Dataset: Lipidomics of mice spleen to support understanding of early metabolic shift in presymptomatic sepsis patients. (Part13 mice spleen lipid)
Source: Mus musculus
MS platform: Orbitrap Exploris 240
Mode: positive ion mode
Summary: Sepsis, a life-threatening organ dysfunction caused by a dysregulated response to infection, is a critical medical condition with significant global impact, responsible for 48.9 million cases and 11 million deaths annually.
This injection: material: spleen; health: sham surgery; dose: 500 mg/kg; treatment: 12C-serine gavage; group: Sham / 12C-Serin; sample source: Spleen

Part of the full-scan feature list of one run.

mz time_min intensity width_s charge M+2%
970.294 9.56 3.5e5 9 - -
933.202 9.56 2.5e5 9 - -
936.233 9.57 5.2e5 10 - -
900.183 9.57 2.9e5 9 1 -
1000.268 9.59 4.9e5 9 1 89
763.548 9.59 2.3e5 11 - -
754.568 9.60 5.0e5 14 - -
925.217 9.60 5.0e5 9 - -
936.304 9.60 2.0e5 9 - -
1044.202 9.62 5.2e5 12 1 80
774.541 9.62 2.6e5 12 - -
1100.268 9.62 1.8e5 10 1 -
1102.263 9.63 2.0e5 10 1 35
1124.838 9.63 1.9e5 8 1 -
862.633 9.64 8.2e5 12 1 -
1028.172 9.64 2.3e5 18 1 66
937.306 9.64 1.8e5 7 1 -
596.573 9.65 5.3e5 7 - -
812.542 9.65 2.1e5 7 - -
597.569 9.66 2.1e5 6 1 -
576.475 9.67 1.6e6 8 1 -
597.596 9.67 3.7e5 9 - -
1098.013 9.68 8.8e5 6 1 37
582.556 9.68 2.4e5 7 - -
864.638 9.68 1.8e5 12 - -
732.590 9.69 1.1e6 14 1 -
1134.200 9.69 2.6e5 14 1 -
1108.167 9.71 4.8e5 9 - -
424.777 9.71 4.5e5 9 - -
1162.233 9.71 3.9e5 9 1 -
1132.201 9.71 2.5e5 11 - -
876.504 9.71 2.3e5 10 - -
969.571 9.71 2.2e5 10 - -
771.609 9.72 1.1e6 11 1 -
883.689 9.72 4.0e5 9 1 -
1160.233 9.72 3.9e5 10 - -
1370.093 9.72 3.5e5 7 1 57
968.562 9.72 1.8e5 8 - -
814.535 9.74 1.4e6 10 1 16
1105.170 9.74 1.1e6 9 1 70
917.558 9.74 4.1e5 8 1 -
830.502 9.74 3.5e5 9 1 42
802.573 9.74 2.4e5 7 1 -
1104.171 9.75 9.6e5 10 - -
822.090 9.75 2.9e5 6 2 -
438.379 9.75 2.4e5 44 - -
1133.203 9.75 2.4e5 10 - -
836.514 9.75 2.4e5 14 - -
812.529 9.75 2.2e5 8 - -
297.083 9.75 1.9e5 12 - -
1164.233 9.75 1.8e5 10 - -
770.605 9.76 2.1e6 10 - -
778.576 9.76 1.1e6 12 1 -
927.270 9.76 6.3e5 10 - -
720.550 9.76 6.3e5 10 1 -
824.556 9.76 5.5e5 9 1 -
647.457 9.76 5.2e5 9 1 -
900.571 9.76 4.4e5 10 1 -
868.744 9.76 4.1e5 18 - -
1161.236 9.76 3.4e5 10 - -
833.087 9.76 3.3e5 7 - -
966.561 9.76 3.3e5 8 1 -
890.538 9.76 2.9e5 9 1 -
202.653 9.76 2.8e5 9 - -
829.576 9.76 2.8e5 6 2 -
994.558 9.76 2.7e5 9 1 -
820.551 9.76 2.5e5 3 - -
1109.168 9.76 2.2e5 11 - -
893.545 9.76 2.2e5 11 - -
864.071 9.76 2.0e5 5 - -
970.573 9.76 1.9e5 7 - -
790.609 9.76 1.9e5 12 - -
929.266 9.76 1.8e5 7 - -
824.612 9.76 1.7e5 14 - -
924.270 9.77 1.4e6 11 1 -
894.555 9.77 7.6e5 10 1 -
898.490 9.77 2.4e5 10 - -
870.551 9.77 1.9e5 14 - -
482.493 9.78 2.8e5 9 - -
868.655 9.79 3.7e5 9 - -
869.654 9.79 3.5e5 8 - -
865.641 9.79 3.1e5 10 1 -
962.539 9.79 3.0e5 12 1 -
425.279 9.79 2.5e5 13 - -
1030.170 9.79 1.9e5 8 - -
846.638 9.79 1.8e5 9 - -
877.159 9.80 7.1e5 10 - -
901.185 9.80 2.0e5 9 - -
881.159 9.80 1.7e5 9 - -
644.495 9.80 1.7e5 12 - -
892.284 9.81 6.8e5 11 1 -
858.599 9.81 6.5e5 9 1 -
890.282 9.83 1.1e6 9 - -
901.136 9.83 6.8e5 9 1 33
899.140 9.83 6.1e5 9 1 -
878.159 9.83 5.0e5 13 - -
869.747 9.83 2.6e5 15 - -
658.512 9.83 1.8e5 18 - -
915.116 9.84 1.4e6 10 1 83
879.158 9.84 4.8e5 11 1 -
809.654 9.86 4.8e5 11 - -
818.567 9.86 4.8e5 10 1 -
908.202 9.86 2.4e5 6 1 104
692.523 9.87 9.8e5 11 1 18
891.284 9.87 6.6e5 10 - -
702.544 9.87 3.6e5 18 1 -
796.575 9.87 2.5e5 21 1 -
862.250 9.87 2.1e5 7 1 64
920.202 9.88 4.3e5 7 1 -
1073.235 9.88 3.9e5 8 1 64
1072.234 9.90 3.3e5 7 - -
850.250 9.92 4.3e5 13 - -
1100.267 9.92 3.1e5 13 1 103
852.249 9.92 2.4e5 23 1 -
815.214 9.93 5.0e5 9 1 65
796.621 9.97 7.5e5 19 1 16
782.608 10.01 2.8e5 13 1 -
750.544 10.05 1.3e6 12 1 -
1058.311 10.05 4.1e5 10 1 -
733.623 10.05 3.3e5 12 - -
214.918 10.05 2.3e5 73 - -
1002.247 10.08 4.1e5 11 1 96
760.238 10.09 5.4e5 12 1 63
728.558 10.09 2.6e5 12 - -
768.554 10.11 5.1e5 11 1 -
1031.279 10.11 3.3e5 13 1 -
763.237 10.11 1.7e5 11 1 -
546.525 10.11 1.7e5 7 1 -
938.538 10.12 2.0e5 12 1 -
586.520 10.12 1.9e5 7 1 -
748.586 10.13 1.4e6 13 1 24
794.606 10.13 7.8e5 11 1 -
726.543 10.13 6.9e5 10 - -
870.553 10.13 4.3e5 11 1 20
728.604 10.13 4.0e5 9 1 -
790.613 10.13 3.0e5 9 - -
740.519 10.13 2.4e5 15 - -
564.535 10.13 2.2e5 9 1 -
1025.261 10.13 2.0e5 9 - -
786.477 10.13 1.9e5 11 - -
988.235 10.14 1.6e6 9 1 13
1026.283 10.14 9.3e5 10 1 87
1041.300 10.14 8.8e5 10 1 63
824.557 10.14 5.5e5 9 1 16
1030.280 10.14 4.1e5 14 - -
990.189 10.14 3.4e5 9 - -
989.187 10.14 2.1e5 11 - -
927.253 10.14 1.9e5 6 - -
969.207 10.14 1.8e5 7 1 -
1006.167 10.16 7.0e5 9 - -
1011.250 10.16 1.8e5 8 - -
1007.164 10.17 7.4e5 9 1 35
412.777 10.17 2.7e5 11 - -
727.548 10.17 2.6e5 12 - -
991.188 10.18 3.3e5 9 1 34
876.572 10.18 1.7e5 10 1 -
789.610 10.19 1.9e6 11 - -
1040.300 10.19 8.5e5 10 - -
1005.167 10.19 6.9e5 9 - -
834.599 10.19 2.5e5 15 1 -
967.210 10.20 1.8e5 11 - -
809.655 10.21 3.8e5 11 1 -
1073.235 10.24 4.6e5 12 - -
862.632 10.27 8.1e5 15 1 -
1050.203 10.27 2.7e5 10 1 -
1086.248 10.27 2.4e5 9 - -
1100.266 10.28 1.2e6 9 1 100
1104.264 10.28 4.6e5 9 1 23
1074.234 10.28 4.4e5 11 1 35
926.787 10.28 3.4e5 22 - -
757.552 10.28 1.8e5 11 - -
728.230 10.30 3.5e5 10 1 49
1087.249 10.30 2.2e5 11 1 80
350.893 10.30 1.9e5 63 - -
1103.266 10.31 7.6e5 10 - -
1072.234 10.31 4.7e5 11 - -
776.559 10.32 2.5e5 18 - -
288.922 10.35 2.8e5 36 - -
820.584 10.38 3.0e5 9 - -
282.905 10.39 2.7e5 44 - -
1162.232 10.40 4.5e5 9 - -
686.551 10.40 4.4e5 6 1 -
802.284 10.41 7.2e5 9 1 -
1105.171 10.41 6.6e5 11 - -
983.314 10.41 4.0e5 6 - -
762.236 10.41 2.7e5 7 - -
868.246 10.41 2.3e5 2 - -
985.310 10.41 2.2e5 5 - -
1133.202 10.41 2.2e5 6 - -
890.282 10.42 7.2e5 7 1 75
802.164 10.42 1.7e5 4 - -
855.150 10.43 1.8e6 10 1 83
926.254 10.43 5.4e5 13 1 -
954.279 10.43 4.1e5 4 1 57
1134.201 10.43 3.2e5 5 - -
968.298 10.43 1.9e5 5 - -
602.448 10.43 1.8e5 5 - -
1106.170 10.44 6.0e5 9 1 -
804.284 10.44 5.2e5 8 - -
839.173 10.44 4.9e5 8 1 85
760.237 10.44 4.9e5 16 1 -
1160.232 10.44 4.3e5 7 1 -
849.236 10.44 3.0e5 4 - -
860.237 10.45 1.0e6 5 1 -
1104.171 10.45 6.5e5 10 - -
744.259 10.45 4.6e5 5 - -
848.615 10.45 3.7e5 5 - -
223.064 10.45 3.6e5 7 - -
984.312 10.45 3.3e5 8 - -
745.622 10.46 1.0e6 12 1 -
508.582 10.46 6.3e5 7 - -
445.120 10.46 3.3e5 6 - -
1013.304 10.48 6.2e5 11 - -
928.249 10.48 4.9e5 7 - -
1006.290 10.49 1.9e6 10 - -
1039.315 10.49 1.4e6 13 - -
964.251 10.49 1.3e6 8 - -
268.978 10.49 9.6e5 10 - -
852.508 10.49 9.4e5 10 1 -
285.010 10.49 8.1e5 7 - -
770.606 10.49 4.6e5 10 - -
249.568 10.49 4.2e5 9 - -
250.075 10.49 3.8e5 11 - -
432.280 10.49 2.5e5 18 - -
1031.317 10.50 2.0e6 10 1 -
999.426 10.50 1.8e6 10 1 53
1000.178 10.50 1.7e6 8 1 -
999.180 10.50 1.7e6 8 - -
1022.217 10.50 1.5e6 10 1 28
299.062 10.50 1.4e6 10 1 -
355.070 10.50 1.3e6 10 - -
963.250 10.50 1.2e6 10 - -
806.502 10.50 1.1e6 9 - -
668.618 10.50 7.2e5 10 1 -
359.028 10.51 1.4e6 9 1 -
965.251 10.51 1.3e6 10 - -
812.518 10.51 9.2e5 9 1 -
966.242 10.51 9.2e5 7 - -
874.487 10.51 7.3e5 10 - -
999.114 10.51 6.7e5 6 1 -
1014.303 10.51 5.8e5 8 1 -
356.070 10.51 5.5e5 9 - -
526.431 10.51 5.3e5 10 - -
983.264 10.51 4.6e5 5 - -
429.089 10.51 4.5e5 13 - -
249.576 10.51 4.2e5 11 - -
482.405 10.51 4.0e5 10 - -
227.453 10.51 3.4e5 11 - -
771.563 10.52 2.1e6 10 1 -
1025.298 10.52 1.4e6 10 - -
841.644 10.52 9.6e5 9 1 -
1000.463 10.52 6.1e5 6 - -
249.826 10.52 4.6e5 9 - -
227.449 10.52 4.5e5 13 - -
249.819 10.52 4.0e5 8 - -
780.569 10.52 3.4e5 10 - -
281.051 10.52 2.9e5 7 - -
848.507 10.53 5.8e5 10 - -
807.508 10.53 5.6e5 10 - -
787.529 10.53 4.6e5 7 2 -
851.521 10.53 4.3e5 7 - -
1024.304 10.53 3.7e5 7 - -
250.325 10.53 2.9e5 10 - -
666.463 10.54 1.4e6 9 - -
704.413 10.54 7.1e5 9 - -
1007.284 10.54 6.8e5 10 - -
778.589 10.54 6.6e5 11 - -
225.043 10.54 4.6e5 11 - -
308.026 10.54 4.2e5 11 - -
998.425 10.55 1.9e6 11 - -
998.398 10.55 1.7e6 10 1 64
766.581 10.55 1.5e6 10 - -
725.536 10.55 7.5e5 12 - -
794.608 10.55 3.5e5 5 - -
765.537 10.55 3.2e5 7 - -
792.603 10.55 3.0e5 9 - -
388.254 10.55 2.9e5 5 - -
694.496 10.56 1.7e6 9 1 20
1384.973 10.57 1.5e6 7 1 -
1012.304 10.57 6.8e5 9 - -
749.588 10.58 1.5e6 12 - -
721.507 10.58 1.5e6 10 - -
203.086 10.58 1.2e6 12 - -
1363.856 10.58 1.0e6 7 1 53
1349.890 10.58 8.5e5 7 - -
300.145 10.58 5.9e5 66 - -
737.460 10.58 5.7e5 5 - -
1414.007 10.58 4.2e5 5 - -
849.508 10.58 3.9e5 9 - -
1427.021 10.58 3.1e5 7 - -
1387.984 10.58 2.8e5 4 - -
737.615 10.59 3.9e5 4 - -
663.528 10.61 3.6e5 3 - -
222.112 10.61 3.1e5 106 - -
924.270 10.61 2.9e5 13 - -
702.215 10.61 2.4e5 9 - -
445.120 10.61 1.9e5 18 - -
766.540 10.62 2.0e5 3 - -
816.550 10.63 3.0e5 7 - -
928.251 10.63 2.3e5 5 - -
776.558 10.63 2.1e5 7 - -
537.535 10.64 3.4e5 11 - -
1049.199 10.64 2.5e5 6 - -
760.234 10.64 2.0e5 5 - -
242.121 10.64 1.9e5 154 - -
797.625 10.65 2.1e6 12 1 7
610.625 10.66 2.3e5 9 - -
1102.265 10.66 2.3e5 7 - -
820.622 10.67 7.9e5 13 1 -
1012.262 10.69 3.8e5 11 1 92
432.280 10.69 2.0e5 64 - -
1042.303 10.72 2.6e5 8 1 -
541.539 10.72 1.9e5 9 - -
987.236 10.73 1.8e6 11 1 25
744.591 10.74 4.0e5 13 1 -
990.233 10.74 2.3e5 9 - -
540.535 10.75 5.1e5 11 - -
282.905 10.75 3.1e5 154 - -
350.892 10.76 2.2e5 154 - -
984.829 10.82 2.5e5 21 - -
822.637 10.87 1.9e6 15 1 12
774.601 10.88 1.1e6 23 1 13
742.572 10.88 6.3e5 15 - -
1040.322 10.90 1.8e5 18 - -
836.617 10.91 6.2e5 12 1 -
876.267 10.91 2.0e5 9 1 65
855.150 10.91 1.9e5 11 1 -
743.577 10.92 3.0e5 14 - -
634.541 10.92 2.3e5 9 - -
862.252 10.93 5.3e5 9 1 66
766.536 10.94 5.8e5 11 1 -
1104.174 10.94 1.7e5 15 - -
815.627 10.95 2.2e5 11 1 -
834.599 10.96 2.8e5 11 1 -
794.607 10.97 5.3e5 12 1 -
1105.171 10.98 1.9e5 12 - -
236.168 10.98 1.7e5 23 - -
878.245 11.02 3.6e5 11 1 59
774.541 11.03 6.9e5 11 1 -
371.240 11.03 3.2e5 17 1 -
796.524 11.03 2.0e5 11 1 -
790.507 11.04 2.1e5 11 1 -
799.544 11.04 1.9e5 11 - -
768.589 11.07 9.6e5 13 1 -
798.541 11.07 4.0e5 11 - -
784.562 11.07 1.9e5 13 1 -
774.252 11.09 3.3e5 10 1 -
830.559 11.09 1.8e5 14 1 -
670.188 11.11 1.7e6 10 1 50
673.186 11.11 4.1e5 10 1 19
782.569 11.13 2.2e5 14 1 -
1101.266 11.14 7.7e5 22 - -
749.616 11.14 7.7e5 14 1 -
968.206 11.14 6.7e5 10 1 79
1104.263 11.14 2.7e5 23 1 -
800.617 11.14 2.6e5 24 - -
776.252 11.14 2.0e5 10 - -
802.575 11.14 1.7e5 11 - -
1044.204 11.17 1.9e6 26 1 95
1072.234 11.17 4.8e5 22 1 90
1102.266 11.18 6.5e5 22 1 -
1100.266 11.20 7.1e5 21 - -
779.578 11.22 6.6e5 34 - -
838.632 11.24 1.4e6 21 1 16
824.616 11.25 8.0e5 13 1 -
778.573 11.26 1.3e6 42 - -
851.253 11.34 1.7e5 14 1 36
850.252 11.36 1.9e5 13 - -
819.193 11.39 2.8e5 9 - -
676.529 11.39 2.3e5 11 1 -
817.193 11.40 3.8e5 10 - -
214.918 11.40 2.4e5 153 - -
858.148 11.40 2.3e5 9 - -
862.251 11.42 7.8e5 11 1 59
855.150 11.43 5.5e5 9 1 79
818.194 11.43 2.8e5 10 - -
876.267 11.43 1.8e5 10 - -
712.289 11.45 1.1e6 9 1 42
772.621 11.52 1.4e6 20 1 14
865.652 11.53 1.8e5 18 - -
754.575 11.56 1.6e6 13 1 13
1058.256 11.56 1.8e5 12 1 98
984.237 11.60 6.0e5 13 1 88
864.648 11.61 3.2e5 17 - -
822.637 11.64 6.0e5 17 1 14
774.253 11.68 2.9e5 19 1 -
766.612 11.68 2.3e5 17 1 -
702.543 11.70 1.9e6 14 1 -
738.550 11.70 6.5e5 16 1 12
762.601 11.70 2.4e5 14 1 -
663.454 11.71 1.8e6 12 1 12
800.616 11.72 5.7e5 14 1 14
1100.266 11.72 4.8e5 19 1 93
750.559 11.72 1.8e5 13 - -
722.529 11.73 5.5e5 15 1 42
708.512 11.76 1.2e6 15 1 14
794.569 11.76 1.0e6 11 1 -
780.590 11.76 7.2e5 15 1 -
1072.234 11.76 3.3e5 18 1 99
1044.204 11.78 1.3e6 18 - -
